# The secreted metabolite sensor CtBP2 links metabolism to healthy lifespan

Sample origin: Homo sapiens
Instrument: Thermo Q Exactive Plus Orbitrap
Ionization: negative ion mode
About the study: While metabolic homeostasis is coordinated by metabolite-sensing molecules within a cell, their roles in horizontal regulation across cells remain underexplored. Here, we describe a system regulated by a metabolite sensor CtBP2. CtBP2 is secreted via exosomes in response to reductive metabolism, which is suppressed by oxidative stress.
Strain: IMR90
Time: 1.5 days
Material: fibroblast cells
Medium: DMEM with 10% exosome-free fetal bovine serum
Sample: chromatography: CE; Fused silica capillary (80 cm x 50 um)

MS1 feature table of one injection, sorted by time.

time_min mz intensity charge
6.64 425.080 1.6e4 1
6.64 96.960 1.5e4 -
6.64 194.937 6.6e3 -
6.65 213.186 5.7e3 -
6.66 168.043 1.4e4 -
6.67 671.942 1.1e4 -
6.67 769.920 6.1e3 -
6.68 573.966 2.1e4 -
6.68 236.077 2.0e4 1
6.68 334.054 8.9e3 -
6.68 855.009 8.6e3 -
6.68 343.020 5.3e3 -
6.69 475.989 5.4e4 -
6.69 757.032 2.0e4 1
6.69 419.143 7.0e3 -
6.70 252.087 1.2e4 1
6.70 241.119 5.5e3 -
6.70 245.043 1.3e5 1
6.70 95.962 1.4e4 -
6.70 379.015 6.9e3 -
6.70 557.100 5.6e3 -
6.70 428.108 5.5e3 -
6.71 182.059 1.1e5 1
6.71 122.985 3.6e4 -
6.71 742.154 3.3e4 1
6.71 278.046 3.1e4 1
6.71 152.012 1.9e4 -
6.71 270.065 1.0e4 -
6.71 358.013 8.9e3 -
6.71 785.694 6.8e3 -
6.71 228.064 6.5e3 -
6.71 834.682 5.8e3 -
6.72 425.145 3.0e5 1
6.72 168.043 2.6e5 1
6.72 463.101 2.4e5 1
6.72 244.059 2.0e5 1
6.72 646.167 1.3e5 1
6.72 561.078 1.0e5 1
6.72 427.125 8.3e4 1
6.72 608.211 7.4e4 1
6.72 744.143 6.7e4 1
6.72 461.112 5.9e4 1
6.72 258.074 5.2e4 -
6.72 829.233 4.8e4 1
6.72 548.190 4.5e4 1
6.72 644.178 3.8e4 1
6.72 927.210 3.6e4 1
6.72 610.191 3.2e4 1
6.72 521.133 2.4e4 1
6.72 925.221 1.8e4 1
6.72 338.067 1.8e4 -
6.72 791.278 1.7e4 -
6.72 1012.300 1.7e4 1
6.72 365.124 1.6e4 1
6.72 376.023 1.2e4 -
6.72 731.256 1.2e4 1
6.72 793.257 1.2e4 -
6.72 827.244 1.1e4 1
6.72 695.155 1.1e4 -
6.72 694.161 1.0e4 -
6.72 652.611 9.5e3 -
6.72 701.599 9.0e3 -
6.72 793.133 8.7e3 -
6.72 281.248 7.7e3 -
6.72 786.689 7.4e3 2
6.72 243.077 7.0e3 -
6.72 737.700 7.0e3 -
6.72 683.009 6.6e3 -
6.72 226.048 6.3e3 -
6.72 840.133 6.1e3 -
6.72 740.165 6.0e3 -
6.72 541.078 5.9e3 -
6.72 704.199 5.9e3 -
6.72 835.677 5.4e3 -
6.72 833.689 5.4e3 -
6.72 71.798 5.3e3 -
6.72 526.085 5.0e3 -
6.73 378.012 1.0e5 -
6.73 559.089 5.1e4 1
6.73 659.054 3.6e4 1
6.73 842.122 3.4e4 1
6.73 1025.187 1.3e4 1
6.73 539.089 7.0e3 -
6.73 657.066 6.5e3 -
6.73 80.963 5.6e3 -
6.73 884.666 5.3e3 -
6.73 340.047 4.9e3 -
6.74 940.098 1.2e4 1
6.74 256.094 7.3e3 -
6.75 401.169 3.9e4 1
6.75 416.615 1.1e4 2
6.75 682.211 7.8e3 -
6.75 584.235 7.6e3 -
6.75 260.088 6.1e3 -
6.76 499.146 2.9e4 1
6.76 597.123 1.7e4 -
6.76 76.970 1.3e4 -
6.76 247.093 7.4e3 -
6.76 695.099 5.6e3 -
6.77 316.080 1.5e5 1
6.77 292.923 3.7e4 -
6.77 414.057 2.3e4 -
6.77 146.082 2.2e4 -
6.77 390.900 9.8e3 -
6.77 158.925 7.2e3 -
6.77 88.040 6.7e3 -
6.77 175.072 5.5e3 -
6.77 881.050 5.3e3 -
6.77 199.170 1.7e5 1
6.77 437.214 3.2e4 1
6.77 587.119 3.2e4 1
6.77 535.190 2.7e4 1
6.77 685.095 1.8e4 -
6.77 783.073 9.5e3 -
6.77 281.099 6.0e3 -
6.77 191.067 5.8e3 -
6.77 259.191 4.9e3 -
6.77 530.279 4.8e3 -
6.79 839.125 7.4e3 -
6.79 525.187 6.7e3 -
6.79 992.180 6.2e3 1
6.79 405.050 5.7e3 -
6.80 489.142 5.0e4 1
6.80 796.226 2.1e4 1
6.80 426.035 1.3e4 -
6.81 733.118 8.9e3 -
6.81 228.099 8.8e3 -
6.82 272.088 1.6e5 1
6.82 920.244 1.4e5 1
6.82 682.014 7.3e4 1
6.82 307.073 5.3e4 -
6.82 815.690 3.1e4 2
6.82 969.232 2.3e4 2
6.82 76.520 2.1e4 -
6.82 254.078 1.8e4 1
6.82 1018.722 1.3e4 -
6.82 635.142 1.2e4 -
6.82 962.657 1.1e4 2
6.82 696.029 6.8e3 -
6.82 160.007 5.5e3 -
6.82 763.426 5.4e3 -
6.83 711.136 2.9e5 1
6.83 809.114 9.9e4 1
6.83 1018.221 6.3e4 1
6.83 152.534 5.0e4 2
6.83 864.679 4.4e4 2
6.83 760.125 4.3e4 2
6.83 307.076 3.3e4 -
6.83 288.066 3.3e4 1
6.83 913.667 2.1e4 1
6.83 328.058 1.9e4 -
6.83 894.203 1.5e4 -
6.83 79.017 1.1e4 -
6.83 711.638 1.1e4 -
6.83 210.088 9.5e3 -
6.83 858.103 9.2e3 1
6.83 915.169 6.9e3 -
6.83 128.035 6.8e3 -
6.83 71.911 6.5e3 -
6.83 704.560 6.2e3 2
6.83 309.069 4.8e3 -
6.83 502.030 1.2e5 1
6.83 907.091 2.3e4 1
6.83 809.615 1.2e4 -
6.83 344.032 5.4e3 -
6.83 71.911 5.3e3 -
6.84 261.109 5.8e4 -
6.84 600.007 4.7e4 1
6.84 556.002 1.9e4 -
6.84 753.549 6.4e3 -
6.85 236.093 3.6e4 -
6.85 697.983 1.8e4 -
6.85 359.086 9.2e3 -
6.86 243.098 4.0e4 1
6.87 94.981 4.7e4 -
6.88 202.108 3.8e4 1
6.88 171.006 9.0e3 -
6.88 250.093 8.2e3 -
6.88 475.989 6.9e3 -
6.89 265.148 6.2e4 1
6.89 272.054 5.2e4 1
6.89 174.947 4.2e4 -
6.89 241.012 2.2e4 -
6.89 488.877 2.1e4 -
6.89 75.561 1.7e4 -
6.89 363.124 1.5e4 1
6.89 334.879 1.1e4 -
6.89 370.030 9.5e3 -
6.89 229.083 7.4e3 -
6.89 185.154 5.5e3 -
6.89 94.981 4.2e4 -
6.89 586.854 1.1e4 -
6.89 352.890 5.0e3 -
6.90 217.083 1.1e5 1
6.90 412.882 6.2e3 -
6.90 432.856 6.0e3 -
6.91 391.571 4.2e4 2
6.91 76.970 1.7e4 -
6.91 315.060 1.6e4 1
6.91 201.113 1.2e4 1
6.91 98.974 8.1e3 -
6.91 882.127 7.4e3 1
6.92 154.027 5.5e4 1
6.92 176.936 3.3e4 -
6.92 784.150 2.9e4 1
6.92 252.004 1.9e4 -
6.92 75.561 1.8e4 -
6.92 168.043 1.5e4 -
6.92 349.981 8.2e3 -
6.92 413.036 7.7e3 -
6.92 447.958 6.9e3 -
6.92 545.935 6.6e3 -
6.92 643.911 5.5e3 -
6.93 220.065 1.1e4 -
6.94 108.996 3.1e4 -
6.94 236.902 1.1e4 -
6.95 512.822 1.4e4 -
6.95 249.055 8.6e3 -
6.96 94.981 4.5e4 -
6.96 610.799 1.8e4 -
6.96 229.083 9.1e3 1
6.96 423.029 6.0e3 1
6.97 258.038 4.7e4 1
6.97 356.015 8.4e3 -
6.97 171.006 7.7e3 -
6.97 161.057 7.6e3 -
6.98 261.028 7.5e3 -
6.98 206.067 6.9e3 1
6.99 140.011 1.3e4 -
6.99 203.067 7.8e3 -
7.00 534.942 3.4e4 1
7.00 632.919 1.4e4 -
7.00 230.022 5.1e3 -
7.01 338.988 1.1e5 1
7.01 436.965 5.1e4 1
7.01 581.007 1.5e4 1
7.01 76.970 1.5e4 -
7.01 678.984 6.8e3 -
7.01 96.968 6.0e3 -
7.02 483.030 2.6e4 1
7.02 171.139 2.6e4 1
7.02 480.007 1.7e4 -
7.02 382.030 1.7e4 -
7.02 188.093 1.3e4 -
7.02 577.984 1.2e4 -
7.02 98.974 7.4e3 -
7.02 675.961 7.2e3 -
7.02 246.073 6.5e3 -
7.04 237.989 1.4e5 1
7.04 335.965 4.4e4 -
7.04 281.031 2.7e4 -
7.04 379.007 1.6e4 -
7.04 476.984 1.6e4 -
7.04 368.063 1.1e4 2
7.04 618.003 7.4e3 -
7.04 520.026 5.4e3 -
7.05 433.942 2.7e4 -
7.05 531.919 2.2e4 -
7.05 574.961 1.9e4 -
7.05 672.938 1.4e4 -
7.05 715.980 8.5e3 -
7.05 217.989 6.8e3 -
7.05 770.915 6.1e3 -
7.06 629.896 1.2e4 -
7.07 76.970 1.6e4 -
7.08 94.981 4.8e4 -
7.08 75.561 1.8e4 -
7.08 254.913 6.4e3 -
7.08 352.890 6.1e3 -
7.09 236.902 1.1e4 -
7.09 158.925 9.4e3 -
7.09 432.856 6.9e3 -
7.09 190.072 3.2e4 1
7.09 288.049 8.4e3 -
7.10 76.970 1.7e4 -
7.10 253.050 1.5e4 -
7.10 203.067 1.3e4 1
7.10 334.879 1.2e4 -
7.10 151.040 7.6e3 -
7.11 99.009 1.0e4 -
7.11 98.974 7.7e3 -
7.11 314.905 5.4e3 -
7.11 301.044 5.4e3 -
7.12 610.799 2.3e4 1
7.12 289.033 1.5e4 1
7.12 586.854 1.2e4 -
7.12 387.010 5.4e3 -
7.13 292.923 1.2e5 -
7.13 390.900 5.2e4 -
7.13 191.056 4.2e4 1
7.13 176.936 3.6e4 -
7.13 488.877 2.5e4 -
7.13 512.822 1.7e4 -
7.13 187.072 9.0e3 -
7.13 193.035 7.4e3 -
7.13 412.882 6.2e3 -
7.13 207.012 4.9e3 -
7.13 632.101 4.9e3 -
7.14 94.981 4.6e4 -
7.14 288.031 9.8e3 -
7.14 216.928 7.8e3 -
7.15 190.054 6.9e4 -
7.15 157.123 3.0e4 -
7.15 348.031 1.3e4 -
7.16 195.051 1.2e5 -
7.16 250.054 1.1e5 1
7.16 399.095 4.0e4 1
7.16 293.028 2.7e4 1
7.16 629.134 1.4e4 1
7.16 391.004 1.2e4 -
7.16 446.112 1.1e4 1
7.16 398.098 9.0e3 -
7.16 958.049 7.4e3 1
7.16 871.076 6.1e3 1
7.17 73.793 1.1e4 -
7.17 213.017 8.3e3 -
7.17 134.047 7.1e3 -
7.17 727.111 5.0e3 1
7.17 907.071 5.0e3 1
7.18 664.117 2.8e5 1
7.18 331.555 1.6e5 2
7.18 762.095 6.9e4 1
7.18 157.123 4.4e4 1
7.18 174.947 4.2e4 -
7.18 809.093 1.4e4 1
7.18 860.071 1.2e4 1
7.18 406.075 1.1e4 1
7.18 529.062 8.9e3 1
7.19 711.116 5.0e4 1
7.19 160.061 3.0e4 -
7.19 322.044 3.0e4 1
7.19 308.098 2.9e4 -
7.19 290.088 1.8e4 1
7.19 615.145 1.2e4 1
7.19 151.026 7.4e3 -
7.21 196.054 8.0e3 -
7.21 96.971 6.6e3 -
7.21 75.561 1.7e4 -
7.21 192.066 5.4e3 -
7.22 160.061 1.3e5 1
7.22 258.038 3.6e4 1
7.22 219.062 6.4e3 -
7.23 78.793 1.0e4 -
7.23 290.010 6.7e3 -
7.23 216.928 6.2e3 -
7.23 154.947 5.2e3 -
7.25 143.108 6.3e3 -
7.25 1003.052 5.1e3 -
7.26 296.564 1.0e4 -
7.26 763.241 5.4e3 -
7.26 702.045 5.3e3 -
7.27 128.035 8.6e3 -
7.27 968.710 7.6e3 -
7.27 769.603 5.0e3 -
7.28 338.048 1.0e5 1
7.28 306.076 1.0e5 1
7.28 604.069 4.9e4 1
7.28 301.531 3.8e4 -
7.28 181.050 2.4e4 -
7.28 807.599 1.9e4 1
7.28 272.089 1.3e5 1
7.28 917.220 1.1e5 2
7.28 966.210 1.1e5 2
7.28 660.132 9.2e4 2
7.28 304.061 9.1e4 -
7.28 354.057 6.7e4 2
7.28 1015.198 5.0e4 2
7.28 880.514 1.7e4 3
7.28 905.686 1.1e4 2
7.28 946.166 1.1e4 3
7.28 307.064 1.1e4 -
7.28 913.173 1.1e4 3
7.28 152.788 8.0e3 -
7.28 671.123 7.9e3 -
7.28 815.194 7.8e3 -
7.28 482.088 6.2e3 -
7.28 230.986 6.0e3 -
7.28 482.102 5.0e3 -
7.29 709.622 9.2e4 1
7.29 682.014 8.3e4 1
7.29 296.063 3.3e4 2
7.29 847.855 2.4e4 3
7.29 697.586 1.6e4 -
7.29 203.043 1.1e4 -
7.29 76.268 1.0e4 -
7.29 316.059 8.5e3 -
7.29 720.112 8.4e3 -
7.29 978.491 7.6e3 3
7.29 78.905 6.0e3 -
7.30 588.074 1.6e5 1
7.30 293.534 9.2e4 2
7.30 758.110 8.0e4 2
7.30 192.033 2.9e4 -
7.30 633.126 2.9e4 1
7.30 856.087 1.5e4 2
7.30 254.078 1.2e4 -
7.30 648.598 1.1e4 2
7.30 954.675 9.8e3 2
7.30 1011.482 7.1e3 -
7.30 71.911 6.8e3 -
